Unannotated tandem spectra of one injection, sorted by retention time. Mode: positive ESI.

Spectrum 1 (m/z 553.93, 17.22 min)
peaks = [(59.81,868),(67.74,1562),(111.35,833),(117.36,1250),(124.29,1319),(156.08,1146),(218.89,1007),(238.61,1007),(372.22,1493),(406.62,937),(411.78,1007),(419.91,764),(442.23,660),(525.37,972),(536.58,1389),(549.58,764),(550.52,729),(551.82,764),(553.93,9999)]

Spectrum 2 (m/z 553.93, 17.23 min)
peaks = [(46.25,373),(58.81,836),(58.84,1067),(73.66,605),(124.29,1032),(155.08,765),(162.90,409),(171.02,463),(177.01,747),(198.96,534),(228.85,445),(233.38,765),(288.72,587),(345.73,480),(371.39,534),(371.47,373),(387.50,925),(429.81,445),(507.11,392),(530.27,551),(541.54,516),(553.93,9999)]

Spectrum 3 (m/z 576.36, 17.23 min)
peaks = [(59.81,415),(81.52,631),(87.55,482),(89.55,1113),(121.31,515),(126.26,598),(155.09,631),(160.94,532),(162.86,498),(177.06,366),(198.91,698),(238.62,465),(246.95,449),(371.39,249),(385.52,316),(420.92,548),(576.35,9999)]

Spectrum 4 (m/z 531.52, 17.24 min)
peaks = [(73.67,713),(83.63,1465),(89.55,1188),(95.53,752),(102.45,1465),(109.39,1010),(122.30,633),(133.23,1445),(177.01,1069),(184.85,732),(192.95,654),(202.94,654),(252.72,990),(266.95,871),(286.92,535),(371.39,812),(373.40,515),(392.64,732),(437.08,574),(464.45,1089),(464.48,752),(531.52,9999)]

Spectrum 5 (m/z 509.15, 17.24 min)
peaks = [(97.35,533),(155.11,771),(179.98,632),(198.91,533),(212.89,336),(228.74,514),(243.68,751),(331.14,613),(371.39,1087),(372.41,850),(373.48,691),(423.99,395),(429.62,336),(443.13,356),(477.63,336),(492.02,593),(509.15,9999),(509.18,1640)]

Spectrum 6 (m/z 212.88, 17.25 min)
peaks = [(58.83,1198),(110.43,1537),(118.32,1198),(142.15,1354),(143.15,677),(144.15,833),(169.01,4011),(170.01,2761),(181.96,703),(196.89,521),(197.90,6874),(212.88,9999),(212.89,1562),(212.93,677)]

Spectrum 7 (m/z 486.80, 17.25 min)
peaks = [(85.63,471),(89.55,759),(102.45,1191),(102.95,628),(105.43,458),(121.30,380),(133.23,563),(156.95,288),(164.88,366),(218.71,445),(218.73,511),(240.73,288),(246.94,393),(253.89,458),(280.67,393),(373.14,406),(392.23,314),(417.81,288),(462.33,366),(486.61,353),(486.80,9999),(486.86,340)]

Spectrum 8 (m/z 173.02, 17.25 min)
peaks = [(67.74,451),(77.64,438),(90.53,610),(105.41,1021),(106.42,398),(109.43,438),(117.32,597),(118.32,583),(130.23,252),(131.22,199),(143.15,345),(144.14,544),(145.14,331),(156.08,318),(173.02,9999),(173.05,411)]

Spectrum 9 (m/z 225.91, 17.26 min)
peaks = [(56.72,342),(91.46,1969),(91.53,913),(93.52,685),(106.14,214),(106.42,870),(112.39,556),(117.33,828),(119.32,784),(127.16,399),(127.17,471),(134.24,3195),(141.20,499),(148.16,285),(155.09,385),(167.02,357),(170.03,713),(171.02,1184),(184.99,942),(209.91,442),(225.92,9999)]

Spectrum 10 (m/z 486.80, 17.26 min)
peaks = [(71.74,613),(74.59,345),(77.53,766),(80.63,939),(85.63,671),(101.38,479),(112.35,613),(121.30,671),(121.97,326),(133.23,690),(136.19,671),(158.09,479),(165.04,555),(222.73,613),(229.87,479),(233.65,613),(361.00,441),(371.38,709),(419.90,555),(486.62,843),(486.80,9999),(487.00,345)]

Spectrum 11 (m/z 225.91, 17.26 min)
peaks = [(57.84,424),(69.74,380),(72.16,449),(85.57,432),(85.63,294),(86.62,311),(91.45,1124),(93.52,1236),(94.52,1633),(101.37,259),(106.42,2040),(119.32,829),(121.30,354),(133.24,493),(134.24,2851),(137.11,277),(149.16,501),(157.98,303),(170.02,881),(185.99,398),(211.92,311),(225.92,9999)]

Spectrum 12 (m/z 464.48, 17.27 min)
peaks = [(45.90,851),(57.84,964),(58.84,454),(67.75,699),(71.74,586),(89.55,586),(119.17,737),(121.30,851),(133.23,567),(145.11,416),(149.18,529),(190.84,529),(206.83,586),(242.86,454),(246.94,567),(281.87,718),(286.91,813),(350.13,492),(403.66,473),(464.48,9999),(464.51,3913),(464.59,643)]

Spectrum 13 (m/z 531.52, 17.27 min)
peaks = [(57.84,590),(85.63,702),(95.50,577),(133.23,427),(140.25,539),(146.15,414),(164.87,402),(200.79,339),(204.73,477),(226.88,439),(228.90,251),(256.88,339),(266.01,464),(270.91,602),(349.37,314),(387.90,615),(391.60,502),(427.99,339),(525.39,552),(528.46,314),(531.52,9999),(531.84,289)]

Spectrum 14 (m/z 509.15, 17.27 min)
peaks = [(53.81,211),(84.56,334),(98.45,161),(133.23,496),(145.08,229),(170.02,310),(177.01,266),(185.95,155),(197.90,204),(241.72,198),(252.71,124),(301.00,155),(320.80,149),(321.05,223),(338.81,198),(365.32,143),(371.39,167),(387.89,248),(465.94,136),(491.81,149),(509.15,9999),(509.17,1722)]

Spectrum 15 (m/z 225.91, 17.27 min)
peaks = [(55.84,212),(57.85,314),(77.64,237),(80.62,269),(91.45,853),(92.52,276),(93.52,994),(94.52,417),(95.52,295),(106.42,1289),(118.32,224),(119.32,648),(121.34,199),(134.24,3142),(144.01,199),(148.16,199),(154.08,199),(170.02,276),(193.97,353),(209.91,231),(210.92,385),(225.92,9999)]

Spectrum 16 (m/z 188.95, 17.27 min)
peaks = [(65.74,645),(76.64,645),(85.49,560),(91.53,1069),(104.42,764),(115.33,1069),(116.32,1205),(117.32,696),(117.33,696),(126.24,475),(131.22,509),(140.15,594),(143.15,832),(144.15,730),(147.66,560),(154.08,577),(156.12,543),(161.07,492),(169.01,3022),(171.02,5449),(173.00,781),(188.95,9999)]

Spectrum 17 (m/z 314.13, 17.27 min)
peaks = [(59.81,363),(68.69,363),(120.29,404),(128.30,466),(130.23,3088),(141.22,280),(144.12,363),(149.07,321),(158.05,311),(159.05,7719),(160.05,414),(172.00,5698),(172.99,850),(174.00,394),(174.97,373),(183.95,425),(185.92,290),(185.95,881),(190.92,280),(195.90,404),(314.09,725),(314.13,9999)]

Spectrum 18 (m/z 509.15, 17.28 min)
peaks = [(121.25,300),(121.30,257),(136.19,300),(142.15,236),(155.12,450),(170.90,310),(175.01,450),(177.01,417),(183.98,546),(222.73,246),(246.96,310),(278.64,236),(292.67,396),(349.06,353),(363.35,268),(371.39,417),(415.81,214),(425.84,203),(430.10,364),(507.13,268),(509.15,9999),(509.17,2398)]

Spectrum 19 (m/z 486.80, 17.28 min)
peaks = [(58.84,613),(67.74,730),(71.74,939),(83.56,326),(83.63,574),(85.63,691),(89.56,678),(105.41,482),(107.43,391),(127.22,391),(133.23,704),(156.95,508),(189.97,404),(194.03,352),(214.69,508),(242.86,443),(268.93,443),(372.40,339),(419.46,391),(436.45,326),(450.42,456),(486.80,9999)]

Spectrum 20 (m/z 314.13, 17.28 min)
peaks = [(81.51,241),(97.53,235),(109.40,189),(117.32,224),(117.34,201),(118.32,195),(120.28,493),(130.23,1313),(132.26,321),(144.12,338),(146.13,281),(158.05,344),(159.05,5829),(159.10,195),(160.05,791),(171.99,2472),(172.53,229),(172.99,476),(174.97,218),(182.78,281),(314.10,596),(314.13,9999)]

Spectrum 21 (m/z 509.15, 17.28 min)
peaks = [(71.74,457),(91.45,502),(121.30,268),(126.27,379),(155.11,402),(165.05,402),(166.03,391),(171.02,301),(179.98,324),(210.89,312),(220.74,279),(250.90,558),(264.91,257),(318.81,268),(348.25,279),(365.33,290),(371.40,391),(373.42,290),(464.49,480),(507.15,290),(509.15,9999),(509.17,3047)]

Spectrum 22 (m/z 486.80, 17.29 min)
peaks = [(57.83,1161),(58.84,783),(71.74,2575),(73.66,1061),(86.62,732),(89.47,934),(97.49,909),(112.34,1061),(112.35,833),(121.30,1616),(133.23,1919),(135.14,1111),(156.95,959),(174.94,732),(182.97,1061),(208.90,707),(214.85,707),(232.66,732),(309.02,909),(326.22,985),(407.89,732),(486.80,9999)]

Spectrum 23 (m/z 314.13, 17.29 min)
peaks = [(68.69,233),(92.53,358),(97.53,206),(120.15,233),(120.29,250),(121.30,195),(130.23,955),(131.22,206),(145.12,309),(145.15,179),(145.17,168),(158.05,331),(159.05,5288),(160.03,195),(160.05,906),(171.99,4340),(172.99,206),(182.94,184),(199.88,195),(269.94,228),(314.10,358),(314.13,9999)]

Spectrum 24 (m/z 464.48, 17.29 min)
peaks = [(68.70,601),(71.74,838),(73.68,801),(80.63,638),(89.55,601),(93.57,474),(102.45,747),(105.43,619),(109.39,492),(111.39,528),(133.23,765),(134.16,984),(169.07,583),(170.98,601),(185.95,528),(188.82,492),(240.66,528),(331.14,674),(367.49,619),(369.02,547),(464.48,6738),(464.51,9999)]

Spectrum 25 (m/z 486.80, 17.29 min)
peaks = [(45.90,1004),(46.00,352),(71.74,730),(86.62,443),(89.55,1199),(102.45,626),(118.34,613),(126.26,339),(132.26,508),(133.23,561),(142.15,404),(165.04,808),(272.83,665),(284.97,352),(291.04,508),(300.72,404),(306.72,352),(309.03,547),(359.34,378),(371.57,365),(405.31,508),(486.80,9999)]

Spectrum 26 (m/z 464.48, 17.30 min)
peaks = [(68.70,503),(83.56,665),(86.52,373),(91.45,682),(96.49,568),(133.21,584),(156.95,731),(202.87,357),(222.73,536),(266.75,617),(288.89,390),(298.71,276),(315.07,373),(379.45,260),(385.64,454),(391.59,341),(450.68,406),(464.40,373),(464.48,9106),(464.51,9999),(464.56,422),(464.79,292)]

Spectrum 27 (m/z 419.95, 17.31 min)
peaks = [(53.81,588),(95.49,341),(97.45,480),(108.38,681),(122.29,573),(128.19,557),(129.24,248),(151.13,480),(154.99,449),(156.08,356),(184.85,217),(222.89,356),(226.71,418),(240.71,294),(343.26,418),(419.95,9999)]

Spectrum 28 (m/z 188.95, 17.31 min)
peaks = [(65.75,403),(66.74,321),(77.61,206),(81.52,312),(90.54,304),(91.53,1357),(103.43,296),(104.42,189),(105.40,321),(106.40,288),(115.34,658),(116.32,1044),(118.32,707),(124.33,378),(130.23,230),(143.16,502),(145.05,197),(153.08,197),(168.01,255),(171.02,3535),(172.02,1061),(188.95,9999)]

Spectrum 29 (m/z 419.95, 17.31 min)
peaks = [(57.74,731),(81.52,799),(83.56,561),(133.23,527),(151.10,595),(156.08,476),(167.93,476),(170.98,663),(193.95,731),(218.94,493),(222.94,425),(258.71,510),(282.69,425),(291.79,255),(292.95,289),(319.14,374),(402.60,493),(419.95,9999),(419.98,697)]

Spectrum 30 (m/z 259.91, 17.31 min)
peaks = [(111.39,848),(117.32,1011),(118.32,1011),(119.17,505),(119.32,632),(121.29,686),(129.23,578),(130.23,505),(131.10,307),(132.20,650),(132.23,740),(133.20,560),(146.12,3032),(146.14,704),(147.12,4006),(155.09,632),(158.05,361),(173.96,361),(174.97,4223),(187.92,415),(245.80,884),(259.91,9999)]

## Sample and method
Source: Pseudomonas aeruginosa
Instrument: timsTOF Pro
Study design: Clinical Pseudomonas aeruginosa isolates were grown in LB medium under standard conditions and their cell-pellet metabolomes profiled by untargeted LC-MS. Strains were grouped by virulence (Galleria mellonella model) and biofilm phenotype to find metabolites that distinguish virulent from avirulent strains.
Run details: material: bacterial cell pellet; extract: methanol; medium: LB medium; method: reversed-phase C18 LC-MS, ESI positive, timsTOF Pro; time: grown to OD600 about 2; strain: isolate MHH16050
Dataset: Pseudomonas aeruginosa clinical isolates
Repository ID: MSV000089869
